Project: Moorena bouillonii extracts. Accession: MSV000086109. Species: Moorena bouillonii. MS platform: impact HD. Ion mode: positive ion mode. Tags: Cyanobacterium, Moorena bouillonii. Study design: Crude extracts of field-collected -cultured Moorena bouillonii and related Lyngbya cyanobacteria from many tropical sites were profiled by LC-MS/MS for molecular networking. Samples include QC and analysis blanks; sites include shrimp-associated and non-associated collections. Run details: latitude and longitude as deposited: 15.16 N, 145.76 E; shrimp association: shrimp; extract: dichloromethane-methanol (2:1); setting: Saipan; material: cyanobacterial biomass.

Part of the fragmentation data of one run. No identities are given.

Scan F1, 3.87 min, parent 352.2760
strong (>30%): 98.0305 116.0438 352.2759
medium (5-30%): 69.0352 83.0538 95.0551 97.0714 107.0571 109.0731 111.0896 121.0749 123.0908 149.1107 163.1258

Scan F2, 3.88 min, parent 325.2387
strong (>30%): 136.0511 168.0810
medium (5-30%): 108.0512 137.0556 147.0935 153.0786 169.0844 185.1086
weak (<5%): 70.0329 112.0124 119.0599 203.1628

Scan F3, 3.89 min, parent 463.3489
strong (>30%): 136.0510 168.0807 185.1087
medium (5-30%): 153.0797 169.0839 186.1125 323.2232 325.2376 326.2418 380.3088
weak (<5%): 137.0551 139.0876 324.2246

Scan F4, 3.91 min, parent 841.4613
strong (>30%): 841.4590
medium (5-30%): 425.2104
weak (<5%): 170.0953 251.1085 256.1785 397.2924 425.1645 426.2072 439.2223 485.3301 667.3679 668.3718

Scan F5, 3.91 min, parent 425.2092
strong (>30%): 365.1841 425.2104
medium (5-30%): 95.0561 105.0404 121.0366 281.1235 282.1332 304.2834 309.1181 327.1295 356.2271 367.2007 370.2412 392.2013

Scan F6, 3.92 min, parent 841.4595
strong (>30%): 841.4591
medium (5-30%): 425.2090
weak (<5%): 251.1130 426.2112 439.2239 440.2283 535.3210 667.3646 668.3745 764.3984

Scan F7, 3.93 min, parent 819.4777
strong (>30%): 111.0166 143.0461
medium (5-30%): 75.0101 99.0147 101.0303 115.0479 175.0764 193.1025 207.1212 211.1154 225.1316 229.1274 243.1440 471.2932

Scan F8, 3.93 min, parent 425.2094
strong (>30%): 365.1844 425.2096
medium (5-30%): 88.0447 95.0582 157.0753 281.1228 282.1255 304.2853 356.2257 357.2310 366.1844 370.2387 392.2139 394.2006

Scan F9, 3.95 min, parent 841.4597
strong (>30%): 841.4591
medium (5-30%): 425.2080
weak (<5%): 251.1135 402.2955 426.2123 427.2142 439.2258 440.2297 535.3218 667.3720 668.3723 741.4133 764.4050

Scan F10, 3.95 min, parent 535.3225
strong (>30%): 279.1438 535.3216
medium (5-30%): 280.1465
weak (<5%): 156.0795 412.2556 414.2686 415.2729 416.2679 496.2729 497.2769

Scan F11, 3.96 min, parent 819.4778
strong (>30%): 111.0159 143.0463
medium (5-30%): 85.0328 99.0148 101.0308 115.0480 175.0762 193.1025 207.1205 211.1158 225.1317 229.1262 243.1432 471.2897

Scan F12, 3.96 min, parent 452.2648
strong (>30%): 348.2808 362.2975 384.2596
medium (5-30%): 120.0753 349.2843 363.3004 385.2639 386.2569 398.2760 399.2790 416.2870 420.2363 422.2341 452.2631

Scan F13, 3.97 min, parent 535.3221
strong (>30%): 279.1442 535.3223
medium (5-30%): 280.1484
weak (<5%): 281.1510

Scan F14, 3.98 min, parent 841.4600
strong (>30%): 841.4597
medium (5-30%): 425.2097 535.3244
weak (<5%): 391.2389 402.2920 403.2908 438.2693 439.2276 440.2278 440.2667 476.2463 536.3289 667.3581 764.4026

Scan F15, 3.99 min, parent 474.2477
strong (>30%): 402.2912
medium (5-30%): 403.2950 438.2696 439.2719 440.2669
weak (<5%): 404.2982

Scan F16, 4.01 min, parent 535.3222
strong (>30%): 279.1445 535.3224
weak (<5%): 280.1474 491.3333

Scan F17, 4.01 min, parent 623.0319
strong (>30%): 477.9856 540.0039 623.0314
medium (5-30%): 289.9310 331.9447 351.9510 393.9634 413.9703 415.9675 455.9834 457.9783 475.9903 541.0059 558.0155

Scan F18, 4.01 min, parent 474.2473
strong (>30%): 402.2915 438.2693
medium (5-30%): 403.2950 439.2723 440.2672
weak (<5%): 441.2703

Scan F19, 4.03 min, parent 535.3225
strong (>30%): 279.1442 535.3220
weak (<5%): 280.1473 491.3318

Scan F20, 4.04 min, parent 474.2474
strong (>30%): 402.2919 438.2695 440.2682
medium (5-30%): 403.2950 439.2737
weak (<5%): 441.2718

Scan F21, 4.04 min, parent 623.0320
strong (>30%): 540.0041 623.0320
medium (5-30%): 331.9445 351.9512 393.9641 413.9716 415.9662 455.9840 475.9900 477.9864 541.0077 558.0151
weak (<5%): 289.9319 457.9802

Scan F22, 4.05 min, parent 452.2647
strong (>30%): 384.2592 398.2754
medium (5-30%): 88.0447 120.0753 348.2810 362.2976 385.2626 386.2567 399.2791 400.2735 416.2862 420.2369 422.2347
weak (<5%): 452.2641

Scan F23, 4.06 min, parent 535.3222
strong (>30%): 279.1440 535.3220
weak (<5%): 280.1475 491.3300

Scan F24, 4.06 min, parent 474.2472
strong (>30%): 402.2913 438.2690 440.2668
medium (5-30%): 403.2945 439.2726
weak (<5%): 441.2708

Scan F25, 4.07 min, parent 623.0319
strong (>30%): 540.0032 623.0314
medium (5-30%): 331.9434 351.9524 393.9635 413.9702 415.9662 455.9835 475.9892 477.9854 541.0074 558.0148
weak (<5%): 198.0403 289.9303

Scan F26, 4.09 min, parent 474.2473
strong (>30%): 402.2910 438.2690 440.2668
medium (5-30%): 403.2948 439.2724
weak (<5%): 441.2699

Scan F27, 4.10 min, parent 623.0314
strong (>30%): 477.9857 540.0036 623.0316
medium (5-30%): 289.9310 331.9442 351.9509 393.9636 413.9716 415.9675 455.9824 457.9796 475.9903 541.0070 558.0140

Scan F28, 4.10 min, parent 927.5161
strong (>30%): 438.2694 440.2675
medium (5-30%): 439.2731 441.2708 474.2471 475.2506 476.2444
weak (<5%): 402.2912

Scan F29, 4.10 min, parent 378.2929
strong (>30%): 166.1009 184.1132
medium (5-30%): 83.0541 97.0714 107.0575 121.0748 135.0559 138.1031 148.0887 167.1040 177.1435 185.1170 378.2925
weak (<5%): 81.0365

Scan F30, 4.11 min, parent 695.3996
strong (>30%): 695.3995
medium (5-30%): 439.2258
weak (<5%): 265.1273 279.1443 280.1484 440.2289 441.2326 521.3068 522.3107

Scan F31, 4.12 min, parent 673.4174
strong (>30%): 111.0163 115.0481 143.0464 225.1320
medium (5-30%): 99.0147 137.1079 147.0932 155.0837 161.1103 165.1056 175.0756 207.1205 221.1371 257.1602

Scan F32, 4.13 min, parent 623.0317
strong (>30%): 540.0045 623.0322
medium (5-30%): 289.9312 331.9440 351.9517 393.9638 413.9717 415.9673 455.9831 475.9896 477.9858 541.0081 558.0156
weak (<5%): 457.9789

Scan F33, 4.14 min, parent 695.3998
strong (>30%): 695.4000
medium (5-30%): 439.2259
weak (<5%): 265.1280 279.1444 280.1482 440.2294 441.2316 521.3060 522.3092

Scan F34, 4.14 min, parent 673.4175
strong (>30%): 111.0163 115.0482 143.0465 225.1324
medium (5-30%): 85.0334 99.0147 137.1080 147.0937 161.1106 165.1062 175.0761 207.1204 221.1369 257.1606

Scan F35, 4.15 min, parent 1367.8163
strong (>30%): 695.4001 696.4033
medium (5-30%): 697.4059

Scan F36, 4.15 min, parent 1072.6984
strong (>30%): 400.2757 695.3991
medium (5-30%): 401.2792 696.4032 697.4055
weak (<5%): 402.2817

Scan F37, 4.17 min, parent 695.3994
strong (>30%): 695.3998
medium (5-30%): 439.2257
weak (<5%): 265.1278 279.1445 280.1485 440.2296 441.2324 521.3062 522.3103

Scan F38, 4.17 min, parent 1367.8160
strong (>30%): 695.4004 696.4033
medium (5-30%): 697.4056

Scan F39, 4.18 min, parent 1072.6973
strong (>30%): 400.2757 695.3998 696.4028
medium (5-30%): 401.2791 697.4062
weak (<5%): 398.2600 402.2826

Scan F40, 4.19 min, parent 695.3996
strong (>30%): 695.3998
medium (5-30%): 439.2259
weak (<5%): 265.1282 279.1447 280.1484 440.2290 521.3059 522.3098

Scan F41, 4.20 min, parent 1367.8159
strong (>30%): 695.4003 696.4030
medium (5-30%): 697.4057

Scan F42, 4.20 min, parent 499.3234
strong (>30%): 85.0333 109.0731 137.1085 147.0935 161.1106 165.1059 207.1205 221.1370 225.1318
medium (5-30%): 119.0588 123.0541 141.0671 155.0840 189.1086

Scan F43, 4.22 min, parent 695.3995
strong (>30%): 695.3998
medium (5-30%): 439.2257
weak (<5%): 265.1281 279.1443 280.1478 440.2290 441.2309 521.3066 522.3105

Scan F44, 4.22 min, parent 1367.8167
strong (>30%): 695.4006 696.4033
medium (5-30%): 697.4059

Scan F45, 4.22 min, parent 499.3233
strong (>30%): 109.0732 137.1082 147.0937 161.1107 165.1057 207.1204 221.1370 225.1320
medium (5-30%): 85.0330 95.0558 119.0587 123.0539 141.0672 189.1080

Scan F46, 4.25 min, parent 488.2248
strong (>30%): 120.0752 382.2440 418.2215 420.2182 432.2384
medium (5-30%): 383.2475 384.2402 396.2600 419.2256 421.2215 434.2340 450.2487 454.2000 456.1956

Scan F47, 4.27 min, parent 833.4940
strong (>30%): 111.0163 143.0465 243.1441
medium (5-30%): 99.0147 115.0478 175.0759 207.1197 225.1318 326.0295 368.0419 396.0741 495.1465 523.1768 650.2803

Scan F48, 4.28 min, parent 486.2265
strong (>30%): 382.2431 418.2215 420.2192
medium (5-30%): 88.0444 120.0755 396.2587 419.2250 421.2219 432.2390 433.2396 434.2357 450.2504 454.1995 456.1978

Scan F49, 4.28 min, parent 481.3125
strong (>30%): 223.0471 225.0269 299.0498 418.2217
medium (5-30%): 207.0133 224.0479 226.0261 227.0246 281.0395 284.9979 300.0527 301.0482 355.0611 432.2391

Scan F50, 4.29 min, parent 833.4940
strong (>30%): 111.0163 143.0465
medium (5-30%): 75.0110 99.0148 115.0480 137.1076 175.0758 207.1203 225.1322 243.1441 326.0290 368.0412 495.1460 523.1774

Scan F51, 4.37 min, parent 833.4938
strong (>30%): 111.0163 143.0464
medium (5-30%): 75.0109 85.0335 99.0146 101.0307 115.0481 137.1080 144.0499 175.0759 207.1201 225.1322 243.1440 485.3070

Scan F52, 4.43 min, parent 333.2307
strong (>30%): 333.2289
medium (5-30%): 81.0366 133.0741 135.0929 161.0728 291.1817 293.1680 329.1862
weak (<5%): 107.0568

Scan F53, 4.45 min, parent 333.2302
strong (>30%): 291.1833 333.2296
medium (5-30%): 91.0228 105.0421 131.0592 141.0468 145.0786 149.0725 159.0948 177.1060 197.1113 219.1596 282.0728 293.1693

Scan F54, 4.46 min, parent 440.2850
strong (>30%): 404.3068
medium (5-30%): 382.2067 405.3102 440.2853
weak (<5%): 383.2103 400.2176 406.3113

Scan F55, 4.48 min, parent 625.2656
strong (>30%): 622.0287
medium (5-30%): 477.9850 538.2553 539.2583 540.0034 565.2439 566.2471 623.0315 625.2659
weak (<5%): 393.9637 466.2314 521.2535 558.0153 623.2505

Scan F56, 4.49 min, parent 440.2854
strong (>30%): 404.3071
medium (5-30%): 405.3110 440.2850
weak (<5%): 406.3143

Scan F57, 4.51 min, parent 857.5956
strong (>30%): 404.3071
medium (5-30%): 405.3105 440.2850 441.2883 442.2820

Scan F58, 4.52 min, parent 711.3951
strong (>30%): 711.3952
medium (5-30%): 439.2248 649.3929 667.4028
weak (<5%): 404.3051 440.2298 457.2329 650.3959 651.3854 652.3749 668.4046 693.3809 694.3821 709.4185

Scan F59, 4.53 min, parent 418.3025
strong (>30%): 350.2969 364.3132
medium (5-30%): 120.0754 351.3002 365.3167 382.3242 386.2749 388.2730 400.2909
weak (<5%): 88.0445 102.0625 387.2782 418.3021

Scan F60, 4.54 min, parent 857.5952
strong (>30%): 404.3076
medium (5-30%): 405.3110 440.2850 441.2893 442.2833
weak (<5%): 406.3134

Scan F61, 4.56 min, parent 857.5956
strong (>30%): 404.3072
medium (5-30%): 405.3107 440.2851 442.2829
weak (<5%): 406.3134 441.2887

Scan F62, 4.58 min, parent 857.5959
strong (>30%): 404.3072
medium (5-30%): 405.3108 440.2850
weak (<5%): 406.3131 441.2883 442.2833

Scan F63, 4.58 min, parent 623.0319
strong (>30%): 540.0046 623.0314
medium (5-30%): 331.9437 351.9510 393.9637 413.9711 415.9667 455.9818 475.9899 477.9854 538.2564 541.0065 558.0151 565.2429

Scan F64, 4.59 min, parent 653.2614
strong (>30%): 566.2504 567.2543 653.2606
medium (5-30%): 507.1997 517.2195 518.2259 522.2603 549.2476 550.2520 568.2565 607.2550 609.2677
weak (<5%): 523.2620 593.2391

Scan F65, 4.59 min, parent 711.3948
strong (>30%): 709.4162 711.3955
medium (5-30%): 146.0942 404.3056 426.2784 439.2256 440.2251 453.2403 649.3956 650.4046 667.4037
weak (<5%): 354.2548 405.3124 668.4081

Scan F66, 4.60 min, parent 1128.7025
strong (>30%): 709.4150 710.4179 711.3964
medium (5-30%): 404.3087 712.3995 713.3965
weak (<5%): 707.4036

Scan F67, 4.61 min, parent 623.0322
strong (>30%): 477.9857 540.0040 623.0319
medium (5-30%): 289.9315 331.9440 351.9510 393.9646 413.9706 415.9663 455.9838 457.9793 475.9904 541.0052 558.0158

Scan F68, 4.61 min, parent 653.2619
strong (>30%): 566.2515 567.2546 653.2607
medium (5-30%): 507.1987 517.2211 518.2269 522.2603 549.2482 550.2534 568.2560 607.2545 609.2695
weak (<5%): 523.2628 593.2386

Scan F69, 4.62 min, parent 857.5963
strong (>30%): 404.3076
medium (5-30%): 405.3107 440.2858
weak (<5%): 441.2872 442.2836

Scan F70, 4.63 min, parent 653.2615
strong (>30%): 566.2514 567.2548 653.2620
medium (5-30%): 507.2002 517.2207 522.2610 549.2486 550.2518 568.2591 607.2568 609.2720
weak (<5%): 518.2263 523.2622 593.2393

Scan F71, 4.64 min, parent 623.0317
strong (>30%): 477.9858 540.0041 623.0322
medium (5-30%): 289.9318 331.9442 351.9513 393.9644 413.9707 415.9666 455.9833 475.9910 541.0077 558.0157
weak (<5%): 457.9799

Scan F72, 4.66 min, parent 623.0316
strong (>30%): 540.0040 623.0316
medium (5-30%): 289.9310 331.9438 351.9509 393.9633 413.9723 415.9662 455.9824 457.9789 475.9895 477.9851 541.0063 558.0154

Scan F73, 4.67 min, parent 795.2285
strong (>30%): 717.1962 718.1976 777.2172 778.2212 795.2278
medium (5-30%): 617.1379 675.1487 719.1968 735.1720 745.1947 753.1788 779.2245
weak (<5%): 676.1505 703.1469

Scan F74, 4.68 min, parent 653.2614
strong (>30%): 566.2524 567.2537 651.2870 653.2653
medium (5-30%): 446.2794 490.1944 522.2585 525.2125 549.2465 550.2540 573.3916 593.2453 605.2457 650.3456

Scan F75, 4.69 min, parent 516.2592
strong (>30%): 362.2974 398.2754 444.3030
medium (5-30%): 363.3010 399.2787 400.2732 445.3069 480.2812
weak (<5%): 482.2798

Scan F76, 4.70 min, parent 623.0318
strong (>30%): 477.9855 540.0038 623.0314
medium (5-30%): 289.9309 331.9435 351.9514 393.9632 413.9705 415.9679 455.9825 475.9893 541.0068 558.0148
weak (<5%): 457.9774

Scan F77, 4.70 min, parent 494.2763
strong (>30%): 362.2976 390.2936 398.2753 426.2715
medium (5-30%): 162.0905 363.3008 391.2971 399.2791 400.2733 427.2753 428.2697 434.2530 436.2508 462.2486

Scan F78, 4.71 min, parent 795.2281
strong (>30%): 717.1942 718.1996 777.2173 778.2202 795.2274
medium (5-30%): 617.1437 675.1459 703.1423 719.1996 735.1702 745.1877 779.2231
weak (<5%): 736.1721 746.1954

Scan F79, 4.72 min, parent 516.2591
strong (>30%): 362.2976 398.2756 444.3037
medium (5-30%): 363.3011 399.2790 400.2737 445.3067 480.2819 482.2794
weak (<5%): 401.2766 481.2846

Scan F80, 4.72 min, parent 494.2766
strong (>30%): 362.2975 398.2758 426.2716
medium (5-30%): 162.0907 363.3007 390.2936 399.2789 400.2734 427.2753 428.2695 434.2530 435.2566 436.2505 462.2484

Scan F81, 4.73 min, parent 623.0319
strong (>30%): 540.0042 623.0314
medium (5-30%): 289.9313 331.9442 351.9510 393.9640 413.9706 415.9670 455.9822 475.9897 477.9856 541.0059 558.0146
weak (<5%): 478.9846

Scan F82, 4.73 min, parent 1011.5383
strong (>30%): 444.3037 480.2813 482.2793 516.2587
medium (5-30%): 362.2973 398.2755 400.2732 445.3069 481.2846 483.2823 517.2618 518.2562 519.2597
weak (<5%): 399.2791

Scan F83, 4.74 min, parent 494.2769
strong (>30%): 362.2975 398.2755 426.2714
medium (5-30%): 102.0622 162.0906 363.3003 390.2935 399.2788 400.2733 427.2752 428.2697 434.2530 436.2511 462.2492

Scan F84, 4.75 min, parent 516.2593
strong (>30%): 362.2973 398.2754
medium (5-30%): 363.3006 399.2788 400.2734 444.3032 480.2811 481.2842 482.2791
weak (<5%): 401.2763 445.3067

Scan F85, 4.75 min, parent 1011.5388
strong (>30%): 480.2814 482.2797 516.2589
medium (5-30%): 398.2757 400.2735 444.3036 445.3072 481.2849 483.2826 517.2624 518.2566 519.2599
weak (<5%): 399.2792 520.2549

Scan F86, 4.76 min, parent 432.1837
strong (>30%): 396.2053 398.2033
medium (5-30%): 169.0348 182.0438 360.2275 361.2299 362.2981 397.2086 398.2752 399.2045
weak (<5%): 126.0112 399.2780 432.1833

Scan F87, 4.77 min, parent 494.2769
strong (>30%): 398.2758 426.2719
medium (5-30%): 102.0625 162.0908 362.2979 390.2942 399.2793 400.2738 427.2753 428.2700 434.2534 436.2508 462.2492
weak (<5%): 401.2765

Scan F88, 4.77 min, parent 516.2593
strong (>30%): 398.2757
medium (5-30%): 362.2974 363.3006 399.2792 400.2734 444.3033 480.2811 481.2845 482.2791
weak (<5%): 401.2760

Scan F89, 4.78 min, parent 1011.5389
strong (>30%): 480.2816 482.2796 516.2590
medium (5-30%): 398.2756 399.2787 400.2737 444.3038 481.2850 483.2827 517.2622 518.2567 519.2596
weak (<5%): 445.3073 520.2554

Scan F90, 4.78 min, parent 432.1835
strong (>30%): 396.2058 398.2031
medium (5-30%): 169.0341 182.0434 360.2270 361.2317 397.2083 398.2750
weak (<5%): 362.2979 399.2058 399.2787 400.2748 432.1836

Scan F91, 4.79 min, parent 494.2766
strong (>30%): 398.2755 426.2716
medium (5-30%): 102.0624 162.0907 362.2975 399.2791 400.2735 427.2751 428.2697 434.2535 436.2513 462.2495
weak (<5%): 401.2760 435.2564
